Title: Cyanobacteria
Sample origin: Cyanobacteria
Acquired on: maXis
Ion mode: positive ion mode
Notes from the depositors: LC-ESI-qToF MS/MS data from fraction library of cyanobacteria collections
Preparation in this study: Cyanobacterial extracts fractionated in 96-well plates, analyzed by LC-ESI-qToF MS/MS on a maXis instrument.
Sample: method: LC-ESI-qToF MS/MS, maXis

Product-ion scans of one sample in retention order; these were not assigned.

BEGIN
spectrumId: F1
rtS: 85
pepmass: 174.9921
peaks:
146.006 84;
138.951 17;
138.000 16;
137.001 100;
125.012 19;
117.001 17;
116.005 77;
106.999 50;
98.994 16;
97.993 33
END

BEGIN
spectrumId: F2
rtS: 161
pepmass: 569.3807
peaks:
567.345 100;
567.313 50;
519.534 49;
467.035 45;
465.887 47;
462.136 50;
391.366 54;
362.958 45;
288.862 53;
239.118 48
END

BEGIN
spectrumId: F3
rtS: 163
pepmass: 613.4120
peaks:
611.373 100;
594.763 67;
525.840 72;
499.040 71;
463.343 67;
413.256 88;
404.022 75;
340.861 70;
319.196 67;
208.938 65
END

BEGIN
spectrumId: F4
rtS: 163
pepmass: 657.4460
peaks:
655.362 91;
578.930 87;
563.410 100;
545.945 98;
544.500 100;
541.861 87;
512.801 98;
460.866 96;
424.969 98;
237.910 89
END

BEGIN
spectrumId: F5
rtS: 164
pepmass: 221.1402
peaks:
219.101 100;
219.007 27;
195.997 17;
181.983 33;
178.947 26;
163.108 28;
162.971 36;
127.114 19;
105.071 17;
48.943 21
END

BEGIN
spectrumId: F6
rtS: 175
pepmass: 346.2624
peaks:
286.204 13;
285.110 19;
267.102 8;
242.203 9;
240.086 8;
231.137 12;
230.137 100;
205.129 9;
174.074 27;
116.070 8
END

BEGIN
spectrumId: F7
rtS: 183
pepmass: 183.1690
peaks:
180.986 13;
163.116 8;
162.972 12;
157.143 22;
156.138 100;
145.103 8;
141.956 11;
140.997 11;
133.038 8;
95.087 8
END

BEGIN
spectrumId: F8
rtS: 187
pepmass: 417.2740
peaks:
415.208 94;
390.196 33;
386.150 33;
341.221 33;
331.150 100;
235.132 45;
220.095 32;
217.096 66;
205.132 48;
204.930 32
END

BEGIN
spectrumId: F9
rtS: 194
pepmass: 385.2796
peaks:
338.345 96;
297.085 100;
296.145 93;
292.124 100;
237.082 84;
214.982 84;
204.111 82;
200.960 85;
168.956 85;
136.976 84
END

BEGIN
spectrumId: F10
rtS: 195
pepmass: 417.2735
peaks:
415.209 100;
410.496 12;
396.175 11;
341.180 12;
305.980 12;
275.001 12;
274.930 13;
215.140 12;
198.138 11;
119.084 12
END

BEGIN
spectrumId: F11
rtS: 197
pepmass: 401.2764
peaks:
399.218 100;
387.109 27;
339.034 33;
321.141 33;
289.854 30;
231.807 27;
216.093 27;
193.064 33;
182.037 26;
167.100 26
END

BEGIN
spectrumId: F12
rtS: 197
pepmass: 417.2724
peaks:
415.208 100;
385.232 10;
372.875 10;
276.065 11;
270.243 9;
251.742 10;
235.091 12;
233.127 15;
186.079 9;
150.998 9
END
